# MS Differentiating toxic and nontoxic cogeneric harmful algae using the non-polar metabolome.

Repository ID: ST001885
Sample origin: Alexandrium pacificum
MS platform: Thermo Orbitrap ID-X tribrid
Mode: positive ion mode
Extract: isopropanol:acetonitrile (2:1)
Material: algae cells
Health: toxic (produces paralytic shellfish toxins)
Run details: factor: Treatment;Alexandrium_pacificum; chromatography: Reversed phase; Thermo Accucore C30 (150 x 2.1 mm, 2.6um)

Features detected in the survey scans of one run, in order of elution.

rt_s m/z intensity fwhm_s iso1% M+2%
549 1124.970 7.7e5 7 - -
549 1044.917 7.3e5 5 75 -
549 867.778 5.8e5 4 59 16
550 1228.954 7.4e5 14 - -
550 866.854 7.0e5 4 58 21
550 1096.948 3.8e6 9 71 -
550 836.807 3.2e6 4 58 19
550 1150.986 1.2e6 5 27 8
550 906.885 9.3e5 5 65 34
550 1178.938 7.5e5 10 - -
550 920.901 7.4e5 4 57 25
550 841.762 7.4e5 4 58 25
550 1009.820 6.6e5 4 73 28
550 1167.026 6.5e5 11 83 -
550 1233.073 5.8e5 4 58 -
550 1219.057 5.6e5 6 82 30
550 1075.888 5.3e5 8 89 -
551 1070.932 1.6e6 8 82 -
551 1101.903 1.1e6 8 73 -
551 1153.934 9.6e5 6 82 38
551 301.141 5.9e5 20 17 -
552 834.791 2.7e6 4 54 -
552 839.747 6.4e5 4 54 -
552 1059.835 7.5e5 4 79 30
553 888.838 2.3e6 4 66 17
553 958.916 5.9e5 4 73 21
553 1156.984 5.5e5 7 82 33
554 761.621 6.7e5 4 52 19
555 1500.253 9.0e5 4 104 69
555 1249.011 7.9e5 13 102 -
555 1223.998 2.5e6 16 42 -
555 906.839 1.3e6 4 17 -
555 955.852 9.0e5 5 34 -
555 975.915 6.3e5 4 39 -
556 1617.449 9.8e5 3 110 61
556 1198.994 5.3e5 9 - -
557 928.833 3.9e6 5 61 19
557 808.776 9.0e5 4 52 -
557 1739.601 1.4e6 3 125 73
557 907.852 1.0e6 4 25 -
557 934.880 5.8e5 4 69 -
558 1098.963 1.1e6 4 - -
558 1125.981 1.1e6 6 - -
558 1745.559 6.9e5 3 52 32
558 910.822 5.6e5 4 67 -
558 1080.895 2.6e6 4 76 30
558 857.757 1.3e6 4 55 16
559 1032.911 1.9e6 4 76 26
559 922.880 1.8e6 4 66 25
559 936.896 1.2e6 4 71 38
559 1159.000 8.0e5 6 87 34
559 1090.989 1.1e6 3 89 31
559 1011.850 7.9e5 3 69 23
559 1020.917 5.8e5 4 76 -
560 1148.979 3.5e6 10 89 -
560 1076.973 1.9e6 4 78 30
560 806.796 1.6e6 4 65 19
560 1074.963 1.5e6 7 72 -
560 938.854 1.1e6 3 61 -
560 876.875 8.4e5 4 69 -
560 890.890 6.9e5 4 72 30
560 1226.014 5.1e5 8 46 -
561 794.681 3.7e6 4 54 20
561 1048.948 2.4e6 4 79 -
561 962.854 1.3e6 3 63 25
561 1175.998 1.2e6 12 - -
561 1395.266 1.2e6 3 102 56
561 974.911 1.1e6 4 71 -
561 988.927 9.2e5 4 72 29
561 909.788 8.8e5 4 66 22
561 706.650 8.7e5 4 46 -
561 1053.903 6.8e5 4 95 27
561 1127.919 1.4e6 14 83 28
561 1016.901 8.6e5 3 66 26
561 1207.057 7.8e5 8 74 -
562 1251.026 7.5e5 6 96 58
562 1184.958 2.6e6 3 92 41
562 1193.042 8.5e5 16 99 -
563 1105.934 6.4e5 4 82 -
563 1100.979 3.2e6 5 66 27
563 1174.995 1.5e6 12 - -
563 1185.015 7.9e5 6 94 -
564 940.869 3.8e6 4 64 27
564 1006.880 3.7e6 4 73 26
564 1129.934 1.7e6 5 97 27
564 1195.057 1.3e6 6 86 37
564 1209.073 1.1e6 4 88 30
564 1010.947 5.3e5 3 66 28
564 1277.042 5.1e5 6 93 45
565 1072.948 2.1e6 4 73 -
565 935.804 9.4e5 4 65 -
565 1064.958 7.8e5 4 76 32
566 1098.964 2.1e6 7 79 -
566 1000.927 1.4e6 4 72 32
566 1203.026 1.2e6 5 90 -
566 985.820 1.0e6 4 80 21
566 1014.942 9.9e5 4 71 32
566 1181.966 8.9e5 7 67 39
566 841.762 7.6e5 4 51 -
566 895.809 6.0e5 4 66 31
566 960.932 1.5e6 3 72 29
566 934.916 1.3e6 3 69 25
566 880.869 1.2e6 3 61 26
566 974.948 1.1e6 3 78 25
566 1050.942 1.0e6 4 76 29
566 906.885 1.0e6 4 64 17
566 920.901 7.5e5 4 70 21
566 1247.089 5.8e5 9 80 -
566 537.524 5.8e5 3 32 -
567 894.885 9.5e5 3 72 23
567 948.932 9.4e5 3 69 20
567 815.747 8.3e5 4 64 18
567 869.793 5.7e5 3 66 17
567 1201.010 5.6e5 9 81 -
567 1303.057 8.6e5 6 92 49
568 1155.950 1.3e6 5 88 42
568 1221.073 1.0e6 5 89 38
568 1235.089 8.3e5 4 93 36
568 750.559 5.4e5 150 54 18
569 1126.994 2.2e6 5 - -
569 1026.943 8.1e5 4 59 -
569 1040.958 6.4e5 4 65 -
569 961.820 5.4e5 3 74 -
570 1076.979 3.7e6 4 81 27
570 990.942 3.6e6 4 74 30
570 911.804 2.6e6 3 69 24
570 1048.948 1.2e6 4 86 -
570 1022.932 7.7e5 4 69 26
570 1107.950 7.2e5 4 78 -
570 1147.057 6.9e5 4 81 31
570 1173.073 5.7e5 4 97 33
571 1102.995 3.8e6 4 85 32
571 806.796 2.6e6 3 62 16
571 1034.927 8.4e5 3 75 29
571 1081.935 5.8e5 4 89 33
571 1161.073 5.3e5 4 68 36
571 950.911 1.3e6 4 66 25
571 964.927 1.1e6 3 57 19
571 458.420 8.8e5 166 - -
571 1074.963 8.0e5 4 - -
572 338.342 8.2e5 147 - -
572 982.880 3.4e6 6 75 25
572 770.681 2.9e6 3 57 13
572 1129.010 2.6e6 4 72 32
572 1319.234 2.5e6 3 102 50
572 1359.266 8.7e5 3 97 42
572 1421.282 6.5e5 3 119 69
572 1002.942 5.5e5 4 65 18
572 668.634 5.2e5 3 58 -
573 836.728 3.6e6 3 67 25
573 1179.020 2.3e6 11 83 36
573 371.316 1.5e6 56 - -
573 369.352 9.7e5 4 30 -
573 1307.234 7.0e5 3 106 36
573 1205.041 5.7e5 4 95 58
573 1100.979 3.0e6 4 77 -
573 1293.219 1.7e6 3 88 47
573 279.159 1.2e6 145 - -
574 392.288 2.2e6 105 14 -
574 1267.203 9.3e5 3 76 42
574 984.895 1.5e6 3 63 16
574 1119.005 6.8e5 3 64 32
574 1104.990 6.2e5 4 87 34
574 968.900 6.0e5 3 68 21
575 1078.974 3.0e6 4 75 27
575 1028.958 2.7e6 4 72 30
575 1092.989 2.3e6 4 75 34
575 1042.974 2.0e6 4 75 28
575 1013.851 1.9e6 4 72 28
576 963.835 1.3e6 4 79 22
576 838.822 3.0e6 3 54 16
576 892.869 1.3e6 3 67 19
576 1060.927 6.0e5 3 84 24
576 464.373 5.6e5 145 - -
576 908.901 5.5e5 3 55 29
577 1105.010 2.6e6 4 78 36
578 1131.026 3.2e6 4 74 32
578 1076.979 1.5e6 4 68 -
578 1135.982 5.3e5 4 75 31
578 886.838 2.5e6 3 70 19
578 1050.964 5.8e5 4 78 32
578 1011.915 5.5e5 3 30 -
579 1103.998 6.2e5 4 - -
579 1004.958 2.3e6 4 70 28
579 1018.974 1.7e6 4 76 26
580 939.835 1.5e6 4 70 22
580 992.958 6.0e5 4 75 33
580 1241.021 1.6e6 3 97 44
580 994.916 8.8e5 3 66 -
580 978.942 7.7e5 4 76 26
580 913.820 5.8e5 4 57 20
581 1030.974 5.7e5 4 89 24
581 1044.989 5.5e5 3 69 -
581 448.327 5.5e5 142 - -
583 1403.328 1.8e6 3 106 58
583 996.932 2.4e6 3 73 29
583 1036.927 6.6e5 4 69 26
584 1133.042 1.2e6 4 78 36
584 1088.958 1.2e6 4 82 31
584 1377.313 9.5e5 3 112 66
585 1334.270 5.4e5 3 99 57
585 1105.010 1.2e6 4 70 25
585 866.854 1.1e6 3 59 14
587 1261.120 6.2e5 4 86 49
587 1090.989 5.6e5 3 82 28
588 988.927 6.3e5 4 67 -
588 1032.989 2.4e6 3 78 29
588 1047.005 1.8e6 3 76 28
588 967.866 1.7e6 3 74 23
589 936.896 1.9e6 3 62 24
595 1119.020 2.6e6 4 88 37
669 301.141 1.4e6 112 - -
684 414.270 9.0e5 108 - -
688 493.408 1.5e6 145 - -
691 413.266 3.5e6 110 - -
701 393.297 5.4e5 101 - -
704 814.620 1.8e6 3 55 15
704 800.604 1.1e6 2 56 -
704 822.755 9.1e5 2 53 -
704 922.786 8.8e5 4 62 17
704 868.739 8.4e5 2 64 -
704 918.755 6.8e5 3 71 -
704 876.802 6.8e5 3 62 -
704 968.770 6.8e5 2 62 -
704 850.786 6.7e5 2 53 -
704 896.770 6.4e5 4 65 -
704 848.771 5.9e5 2 63 -
704 894.755 5.5e5 6 - -
704 818.724 5.4e5 3 55 -
706 226.951 2.0e6 7 3 -
706 430.914 1.7e6 7 9 2
706 498.901 1.3e6 7 9 3
706 566.889 1.2e6 7 8 3
706 702.864 1.1e6 7 12 4
706 634.876 9.8e5 7 - -
706 770.851 9.7e5 7 13 -
706 362.926 9.0e5 7 - -
706 906.826 7.4e5 7 16 -
706 838.838 7.1e5 7 16 -
706 974.813 6.0e5 6 18 5
712 800.604 9.5e5 3 52 15
712 814.619 7.3e5 6 50 -
